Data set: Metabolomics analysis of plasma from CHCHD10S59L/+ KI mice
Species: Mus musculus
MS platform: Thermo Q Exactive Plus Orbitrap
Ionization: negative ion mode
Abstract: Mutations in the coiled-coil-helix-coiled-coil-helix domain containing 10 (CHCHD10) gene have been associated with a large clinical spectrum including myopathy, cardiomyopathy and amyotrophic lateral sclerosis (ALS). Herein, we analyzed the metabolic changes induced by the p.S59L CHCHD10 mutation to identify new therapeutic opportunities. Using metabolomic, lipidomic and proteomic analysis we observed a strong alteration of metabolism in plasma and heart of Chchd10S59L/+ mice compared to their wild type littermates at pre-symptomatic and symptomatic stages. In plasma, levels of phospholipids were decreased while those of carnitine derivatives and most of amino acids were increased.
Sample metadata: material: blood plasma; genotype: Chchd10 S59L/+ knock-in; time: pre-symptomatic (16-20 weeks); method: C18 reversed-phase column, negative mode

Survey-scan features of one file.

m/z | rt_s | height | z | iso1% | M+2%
202.054 | 439 | 2.6e5 | - | - | -
272.024 | 439 | 2.2e5 | - | - | -
317.021 | 439 | 1.9e5 | - | - | -
180.033 | 439 | 8.2e5 | - | - | -
117.918 | 441 | 2.5e5 | - | - | -
118.926 | 441 | 2.9e5 | - | - | -
118.926 | 443 | 2.8e5 | - | - | -
217.017 | 443 | 8.1e5 | 1 | 11 | 5
61.987 | 443 | 3.1e5 | - | - | -
131.070 | 444 | 8.9e5 | 1 | 7 | -
199.058 | 444 | 2.1e5 | - | - | -
119.034 | 445 | 3.6e5 | - | - | -
118.926 | 446 | 2.8e5 | - | - | -
201.889 | 446 | 1.7e5 | - | - | -
118.926 | 447 | 3.0e5 | - | - | -
252.979 | 448 | 9.9e5 | 1 | 12 | 5
332.126 | 448 | 2.8e5 | 1 | 21 | -
246.992 | 449 | 1.1e6 | 1 | 9 | 5
170.082 | 449 | 8.8e5 | 1 | 10 | -
119.034 | 449 | 3.5e5 | - | - | -
317.092 | 449 | 2.3e5 | 1 | 14 | -
203.056 | 451 | 1.8e5 | - | - | -
118.926 | 452 | 3.1e5 | - | - | -
266.079 | 452 | 2.0e5 | - | - | -
151.039 | 453 | 3.2e5 | - | - | -
456.273 | 453 | 2.4e5 | 1 | 25 | -
118.926 | 453 | 2.7e5 | - | - | -
202.108 | 453 | 2.1e5 | - | - | -
202.018 | 453 | 1.8e5 | - | - | -
243.135 | 453 | 6.3e5 | 1 | 13 | -
116.071 | 453 | 2.1e5 | - | - | -
181.048 | 454 | 5.1e5 | 1 | 10 | -
107.049 | 454 | 4.1e5 | 1 | 9 | -
160.069 | 455 | 3.1e5 | - | - | -
293.125 | 455 | 3.3e5 | 1 | 14 | -
130.086 | 455 | 2.6e5 | - | - | -
118.926 | 455 | 2.5e5 | - | - | -
117.918 | 455 | 3.0e5 | - | - | -
90.932 | 455 | 2.2e5 | - | - | -
247.073 | 457 | 2.0e5 | - | - | -
61.987 | 457 | 3.1e5 | - | - | -
331.141 | 458 | 2.6e5 | - | - | -
121.028 | 458 | 3.9e5 | 1 | 9 | -
328.990 | 458 | 2.8e5 | 1 | 12 | 73
200.986 | 458 | 6.4e5 | 1 | 9 | 6
208.065 | 459 | 1.7e5 | - | - | -
103.039 | 459 | 2.0e5 | - | - | -
231.992 | 460 | 8.2e5 | 1 | 7 | -
210.077 | 461 | 2.6e5 | 1 | 13 | -
295.140 | 462 | 2.9e5 | 1 | 15 | -
216.124 | 462 | 2.9e5 | 1 | 12 | -
235.073 | 463 | 5.8e5 | 1 | 14 | -
118.926 | 463 | 3.0e5 | - | - | -
293.125 | 463 | 2.1e5 | 1 | 18 | -
117.918 | 464 | 2.8e5 | - | - | -
155.071 | 464 | 1.8e5 | - | - | -
188.092 | 464 | 9.1e5 | 1 | 8 | -
114.933 | 464 | 5.8e5 | - | - | -
186.113 | 464 | 4.5e5 | - | - | -
118.926 | 465 | 2.8e5 | - | - | -
299.198 | 465 | 2.2e5 | 1 | 20 | -
118.926 | 466 | 3.2e5 | - | - | -
395.060 | 466 | 2.4e5 | - | - | -
291.992 | 466 | 1.7e5 | - | - | -
74.023 | 466 | 8.5e5 | - | - | -
336.990 | 466 | 3.1e5 | 1 | 16 | -
178.977 | 466 | 2.0e5 | - | - | -
385.141 | 466 | 1.8e5 | 1 | 26 | -
250.026 | 466 | 3.1e5 | 1 | 14 | 31
328.042 | 466 | 2.8e5 | 1 | 21 | -
244.119 | 467 | 3.9e5 | - | - | -
322.025 | 467 | 3.4e5 | - | - | -
336.073 | 467 | 2.0e5 | 1 | 26 | -
226.108 | 467 | 1.8e5 | 1 | 15 | -
117.918 | 467 | 3.0e5 | - | - | -
174.828 | 468 | 1.7e5 | - | - | -
93.033 | 469 | 2.6e5 | - | - | -
233.103 | 469 | 2.6e5 | 1 | 13 | -
171.066 | 469 | 2.0e5 | - | - | -
118.926 | 469 | 2.8e5 | - | - | -
119.034 | 470 | 3.9e5 | - | - | -
212.093 | 470 | 2.5e5 | 1 | 13 | -
93.033 | 471 | 7.3e5 | - | - | -
258.135 | 471 | 6.8e5 | 1 | 15 | -
286.003 | 471 | 2.8e5 | - | - | -
261.008 | 471 | 5.7e5 | - | - | -
412.175 | 472 | 2.5e5 | 1 | 19 | -
331.134 | 472 | 2.8e5 | 1 | 17 | -
79.956 | 473 | 2.6e5 | - | - | -
101.023 | 474 | 3.1e5 | - | - | -
226.070 | 474 | 3.3e5 | - | - | -
79.956 | 474 | 2.6e5 | - | - | -
312.910 | 474 | 1.8e5 | - | - | -
368.973 | 474 | 8.5e5 | 1 | 14 | 9
250.072 | 474 | 6.4e5 | 1 | 15 | -
118.926 | 474 | 2.9e5 | - | - | -
308.967 | 474 | 2.9e5 | - | - | -
261.088 | 475 | 2.5e5 | 1 | 15 | -
230.950 | 475 | 2.3e5 | - | - | -
302.950 | 475 | 4.2e5 | 1 | 15 | -
93.033 | 475 | 1.1e6 | 1 | 10 | -
173.990 | 475 | 6.9e5 | - | - | -
257.969 | 475 | 2.2e5 | - | - | -
290.035 | 476 | 3.3e5 | 1 | 16 | -
226.108 | 476 | 1.0e6 | 1 | 13 | -
118.926 | 476 | 2.9e5 | - | - | -
387.167 | 476 | 2.2e5 | 1 | 23 | -
221.045 | 476 | 1.9e5 | - | - | -
165.019 | 477 | 2.9e5 | 1 | 11 | -
319.113 | 477 | 6.3e5 | 1 | 19 | 7
135.044 | 477 | 7.9e5 | 1 | 9 | -
118.926 | 477 | 3.2e5 | - | - | -
158.978 | 477 | 2.8e5 | - | - | -
241.120 | 478 | 9.9e5 | 1 | 11 | -
283.083 | 480 | 3.4e5 | - | - | -
170.082 | 480 | 3.3e5 | 1 | 16 | -
203.092 | 480 | 4.0e5 | - | - | -
118.926 | 480 | 3.0e5 | - | - | -
260.151 | 480 | 3.0e5 | 1 | 14 | -
258.992 | 480 | 2.3e5 | - | - | -
177.956 | 481 | 2.5e5 | - | - | -
293.125 | 481 | 1.7e5 | - | - | -
185.081 | 481 | 4.3e5 | 1 | 13 | -
213.077 | 482 | 2.1e5 | - | - | -
190.051 | 482 | 7.0e5 | 1 | 12 | -
199.058 | 482 | 1.7e5 | - | - | -
228.124 | 482 | 1.7e5 | - | - | -
233.103 | 483 | 4.0e5 | - | - | -
172.097 | 483 | 2.2e5 | - | - | -
117.918 | 483 | 3.2e5 | - | - | -
118.926 | 483 | 2.8e5 | - | - | -
355.149 | 484 | 1.7e5 | - | - | -
250.112 | 484 | 2.0e5 | - | - | -
118.926 | 484 | 3.2e5 | - | - | -
288.165 | 484 | 2.8e5 | - | - | -
114.933 | 485 | 6.1e5 | - | - | -
414.237 | 485 | 2.0e5 | 1 | 29 | -
223.182 | 485 | 6.7e5 | - | - | -
387.167 | 485 | 2.8e5 | 1 | 26 | -
117.918 | 485 | 3.6e5 | - | - | -
258.135 | 486 | 8.6e5 | 1 | 14 | -
192.928 | 486 | 2.1e5 | - | - | -
212.140 | 486 | 2.0e5 | - | - | -
144.923 | 486 | 1.1e6 | - | - | -
149.024 | 486 | 7.9e5 | 1 | 8 | -
187.051 | 486 | 4.0e5 | 1 | 15 | -
170.118 | 486 | 2.2e5 | - | - | -
61.987 | 486 | 3.3e5 | - | - | -
79.956 | 486 | 4.1e5 | - | - | -
266.128 | 486 | 3.2e5 | - | - | -
457.177 | 487 | 3.2e5 | - | - | -
165.055 | 487 | 3.1e5 | - | - | -
226.070 | 487 | 7.1e5 | 1 | 12 | -
444.201 | 487 | 2.7e5 | 1 | 18 | -
285.089 | 487 | 1.9e5 | - | - | -
231.077 | 487 | 5.7e5 | - | - | -
164.071 | 487 | 2.8e5 | 1 | 13 | -
79.956 | 488 | 4.7e5 | - | - | -
341.961 | 488 | 4.2e5 | 1 | 14 | -
79.956 | 488 | 5.2e5 | - | - | -
118.926 | 488 | 3.1e5 | - | - | -
132.044 | 488 | 1.9e5 | - | - | -
446.995 | 489 | 3.5e5 | - | - | -
210.994 | 489 | 3.1e5 | - | - | -
269.962 | 489 | 2.8e5 | - | - | -
249.088 | 490 | 6.7e5 | 1 | 15 | -
194.045 | 490 | 3.9e5 | 1 | 9 | -
213.001 | 490 | 3.1e5 | - | - | -
190.051 | 490 | 1.8e5 | - | - | -
347.978 | 490 | 3.5e5 | 1 | 13 | -
215.001 | 490 | 2.5e5 | - | - | -
388.952 | 490 | 1.9e5 | - | - | -
215.092 | 491 | 2.6e5 | - | - | -
230.997 | 491 | 2.5e5 | - | - | -
361.118 | 492 | 2.2e5 | - | - | -
96.959 | 492 | 1.1e6 | - | - | -
144.923 | 492 | 1.1e6 | - | - | -
118.926 | 492 | 3.3e5 | - | - | -
280.994 | 492 | 2.5e5 | - | - | -
287.125 | 492 | 2.1e5 | - | - | -
211.918 | 492 | 3.0e5 | - | - | -
101.023 | 492 | 2.8e5 | - | - | -
319.113 | 492 | 2.1e5 | - | - | -
255.088 | 494 | 5.2e5 | 1 | 13 | -
339.166 | 494 | 2.9e5 | 1 | 18 | -
387.167 | 495 | 7.5e5 | 1 | 21 | -
261.008 | 495 | 2.5e5 | - | - | -
228.124 | 495 | 3.5e5 | 1 | 14 | -
163.039 | 496 | 6.3e5 | 1 | 12 | -
118.926 | 496 | 3.1e5 | - | - | -
119.049 | 496 | 1.7e5 | - | - | -
228.034 | 496 | 2.9e5 | 1 | 10 | -
295.131 | 497 | 2.9e5 | - | - | -
214.108 | 497 | 9.1e5 | 1 | 12 | -
361.106 | 497 | 2.2e5 | 1 | 19 | -
238.076 | 498 | 2.5e5 | - | - | -
174.055 | 498 | 3.3e5 | - | - | -
118.926 | 498 | 2.9e5 | - | - | -
257.151 | 499 | 7.8e5 | 1 | 14 | -
258.135 | 499 | 2.6e5 | 1 | 11 | -
456.273 | 499 | 2.5e5 | 1 | 30 | -
188.035 | 499 | 2.4e5 | - | - | -
144.045 | 499 | 1.7e5 | - | - | -
128.959 | 499 | 1.7e5 | - | - | -
102.956 | 500 | 1.2e6 | - | - | -
164.927 | 500 | 8.4e5 | - | - | -
231.932 | 500 | 7.0e5 | - | - | -
248.961 | 500 | 5.8e5 | - | - | -
132.867 | 500 | 5.7e5 | - | - | -
205.839 | 500 | 4.7e5 | - | - | -
207.837 | 500 | 4.6e5 | - | - | -
180.972 | 500 | 4.2e5 | - | - | -
104.953 | 500 | 3.9e5 | - | - | -
134.864 | 500 | 3.7e5 | - | - | -
92.927 | 500 | 3.7e5 | - | - | -
187.941 | 500 | 2.5e5 | - | - | -
166.924 | 500 | 2.5e5 | - | - | -
113.988 | 500 | 2.5e5 | - | - | -
94.924 | 500 | 2.2e5 | - | - | -
342.000 | 500 | 1.9e5 | - | - | -
232.915 | 500 | 1.8e5 | - | - | -
162.838 | 500 | 1.8e5 | - | - | -
146.960 | 501 | 4.4e5 | - | - | -
103.919 | 501 | 5.9e5 | - | - | -
309.108 | 502 | 6.1e5 | 1 | 12 | 5
118.926 | 502 | 2.9e5 | - | - | -
247.028 | 502 | 3.9e5 | - | - | -
240.085 | 502 | 1.9e5 | - | - | -
377.095 | 502 | 1.7e5 | - | - | -
198.113 | 502 | 4.9e5 | 1 | 11 | -
363.121 | 503 | 8.8e5 | 1 | 18 | -
228.124 | 503 | 2.8e5 | 1 | 16 | -
130.086 | 503 | 1.7e5 | - | - | -
333.183 | 503 | 2.1e5 | 1 | 27 | -
239.093 | 504 | 1.9e5 | - | - | -
165.055 | 504 | 2.7e5 | - | - | -
118.926 | 505 | 3.0e5 | - | - | -
171.066 | 505 | 1.8e5 | - | - | -
431.193 | 505 | 4.0e5 | 1 | 24 | -
113.023 | 506 | 2.9e5 | - | - | -
315.049 | 506 | 8.4e5 | 1 | 14 | 9
119.049 | 506 | 2.3e5 | - | - | -
351.070 | 506 | 9.1e5 | - | - | -
186.077 | 506 | 1.9e5 | - | - | -
163.039 | 507 | 5.8e5 | 1 | 11 | -
372.193 | 507 | 1.7e5 | 1 | 29 | -
818.855 | 507 | 2.7e5 | 2 | 87 | -
396.124 | 508 | 2.4e5 | 1 | 18 | -
215.092 | 508 | 4.4e5 | 1 | 10 | -
237.086 | 509 | 1.8e5 | - | - | -
227.129 | 510 | 2.5e5 | 1 | 16 | -
495.120 | 510 | 2.8e5 | - | - | -
215.002 | 510 | 5.2e5 | 1 | 11 | -
215.104 | 510 | 2.5e5 | - | - | -
118.926 | 511 | 3.1e5 | - | - | -
203.092 | 511 | 6.1e5 | - | - | -
260.054 | 511 | 9.5e5 | 1 | 12 | -
175.959 | 511 | 1.9e5 | - | - | -
118.926 | 512 | 3.2e5 | - | - | -
310.932 | 512 | 2.4e5 | - | - | -
225.113 | 513 | 6.2e5 | 1 | 12 | -
219.030 | 513 | 2.1e5 | - | - | -
245.013 | 513 | 1.2e6 | - | - | -
130.086 | 513 | 1.0e6 | 1 | 6 | -
240.085 | 513 | 1.0e6 | 1 | 10 | -
426.191 | 513 | 3.1e5 | 1 | 17 | -
182.082 | 514 | 2.9e5 | 1 | 18 | -
247.119 | 514 | 2.0e5 | - | - | -
372.194 | 514 | 2.0e5 | 1 | 28 | -
243.135 | 514 | 1.9e5 | - | - | -
242.104 | 514 | 3.3e5 | - | - | -
158.978 | 514 | 3.3e5 | - | - | -
240.052 | 514 | 2.2e5 | - | - | -
173.926 | 514 | 1.9e5 | - | - | -
99.925 | 515 | 1.1e6 | - | - | -
283.131 | 515 | 4.2e5 | 1 | 15 | -
157.011 | 515 | 2.6e5 | - | - | -
242.944 | 515 | 6.7e5 | 1 | 5 | -
187.097 | 515 | 4.2e5 | 1 | 12 | -
160.976 | 515 | 2.5e5 | - | - | -
118.926 | 515 | 3.1e5 | - | - | -
240.124 | 515 | 2.0e5 | 1 | 18 | -
383.193 | 516 | 2.2e5 | 1 | 20 | -
429.083 | 516 | 3.9e5 | - | - | -
258.146 | 517 | 2.6e5 | - | - | -
288.146 | 517 | 3.7e5 | - | - | -
315.042 | 517 | 2.6e5 | - | - | -
226.108 | 518 | 9.6e5 | - | - | -
377.136 | 518 | 9.5e5 | - | - | -
278.117 | 518 | 2.0e5 | - | - | -
171.946 | 518 | 1.9e5 | - | - | -
307.010 | 518 | 4.8e5 | - | - | -
217.072 | 518 | 6.1e5 | - | - | -
97.065 | 518 | 2.3e5 | - | - | -
110.975 | 518 | 2.2e5 | - | - | -
114.933 | 518 | 1.0e6 | - | - | -
598.303 | 518 | 9.4e5 | 1 | 30 | -
284.045 | 518 | 8.6e5 | - | - | -
613.267 | 518 | 8.0e5 | 1 | 40 | -
411.191 | 518 | 6.9e5 | - | - | -
271.131 | 518 | 4.3e5 | - | - | -
457.161 | 518 | 4.2e5 | - | - | -
458.191 | 518 | 4.0e5 | - | - | -
666.291 | 518 | 3.8e5 | 1 | 42 | -
391.188 | 518 | 3.4e5 | - | - | -
479.178 | 518 | 3.3e5 | - | - | -
123.080 | 518 | 3.2e5 | - | - | -
185.912 | 518 | 2.8e5 | - | - | -
58.004 | 518 | 1.9e5 | - | - | -
168.102 | 519 | 1.1e6 | - | - | -
270.075 | 519 | 1.1e6 | - | - | -
659.273 | 519 | 7.8e5 | 1 | 40 | -
604.320 | 519 | 7.8e5 | - | - | -
169.086 | 519 | 7.7e5 | - | - | -
800.390 | 519 | 5.8e5 | - | - | -
616.276 | 519 | 4.8e5 | - | - | -
453.176 | 519 | 4.1e5 | - | - | -
131.943 | 519 | 4.0e5 | - | - | -
188.035 | 519 | 3.8e5 | - | - | -
186.314 | 519 | 3.7e5 | - | - | -
317.076 | 519 | 3.3e5 | - | - | -
299.065 | 519 | 3.1e5 | - | - | -
681.256 | 519 | 2.9e5 | - | - | -
413.170 | 519 | 2.9e5 | - | - | -
345.110 | 519 | 2.5e5 | - | - | -
257.151 | 519 | 2.3e5 | - | - | -
472.152 | 519 | 8.2e5 | 1 | 44 | -
302.034 | 519 | 3.7e5 | - | - | -
186.444 | 519 | 3.4e5 | - | - | -
807.406 | 519 | 2.6e5 | - | - | -
272.055 | 519 | 2.3e5 | - | - | -
440.181 | 519 | 2.3e5 | - | - | -
71.012 | 519 | 1.8e5 | - | - | -
165.055 | 519 | 1.1e6 | - | - | -
387.167 | 519 | 4.4e5 | - | - | -
531.192 | 519 | 3.9e5 | - | - | -
128.034 | 519 | 3.9e5 | - | - | -
232.119 | 519 | 3.6e5 | - | - | -
323.976 | 519 | 3.6e5 | - | - | -
58.004 | 519 | 3.0e5 | - | - | -
185.785 | 519 | 2.1e5 | - | - | -
508.129 | 519 | 1.9e5 | - | - | -
518.158 | 519 | 8.9e5 | 1 | 21 | -
61.987 | 519 | 6.8e5 | - | - | -
321.978 | 519 | 5.1e5 | - | - | -
87.007 | 519 | 4.8e5 | - | - | -
672.308 | 519 | 2.8e5 | - | - | -
504.179 | 519 | 2.7e5 | - | - | -
323.093 | 520 | 4.8e5 | - | - | -
136.891 | 520 | 4.3e5 | - | - | -
326.032 | 520 | 3.7e5 | - | - | -
131.034 | 520 | 3.7e5 | - | - | -
245.076 | 520 | 3.6e5 | - | - | -
117.018 | 520 | 3.6e5 | - | - | -
259.996 | 520 | 2.4e5 | - | - | -
418.199 | 520 | 2.1e5 | - | - | -
488.227 | 520 | 1.9e5 | - | - | -
246.069 | 520 | 9.8e5 | - | - | -
200.129 | 520 | 2.9e5 | - | - | -
209.099 | 520 | 2.7e5 | - | - | -
119.034 | 520 | 5.7e5 | - | - | -
319.981 | 520 | 5.3e5 | - | - | -
256.106 | 520 | 4.3e5 | - | - | -
390.077 | 520 | 3.9e5 | - | - | -
525.175 | 520 | 3.9e5 | - | - | -
475.160 | 520 | 3.8e5 | - | - | -
298.128 | 520 | 3.2e5 | - | - | -
271.092 | 520 | 2.8e5 | - | - | -
280.974 | 520 | 2.6e5 | - | - | -
377.042 | 521 | 1.1e6 | 1 | 23 | -
270.067 | 521 | 9.9e5 | - | - | -
276.083 | 521 | 3.9e5 | - | - | -
312.060 | 521 | 3.6e5 | - | - | -
180.066 | 521 | 3.5e5 | - | - | -
134.864 | 521 | 3.4e5 | - | - | -
125.023 | 521 | 1.7e5 | - | - | -
317.057 | 521 | 1.7e5 | - | - | -
331.037 | 521 | 1.2e6 | - | - | -
242.997 | 521 | 1.2e6 | - | - | -
363.063 | 521 | 7.3e5 | - | - | -
384.060 | 521 | 5.9e5 | - | - | -
233.106 | 521 | 2.9e5 | - | - | -
315.157 | 521 | 2.3e5 | - | - | -
111.019 | 521 | 2.2e5 | - | - | -
338.054 | 521 | 2.1e5 | - | - | -
129.018 | 521 | 1.8e5 | - | - | -
171.947 | 521 | 1.7e5 | - | - | -
114.933 | 521 | 6.3e5 | - | - | -
160.040 | 521 | 4.0e5 | - | - | -
274.130 | 521 | 2.5e5 | - | - | -
242.104 | 521 | 1.7e5 | - | - | -
315.042 | 521 | 3.3e5 | - | - | -
399.024 | 522 | 2.3e5 | - | - | -
201.113 | 522 | 1.7e5 | - | - | -
242.049 | 522 | 5.8e5 | - | - | -
282.096 | 522 | 2.7e5 | - | - | -
303.019 | 522 | 2.0e5 | - | - | -
246.039 | 522 | 1.9e5 | - | - | -
275.024 | 522 | 8.9e5 | - | - | -
243.135 | 522 | 1.9e5 | - | - | -
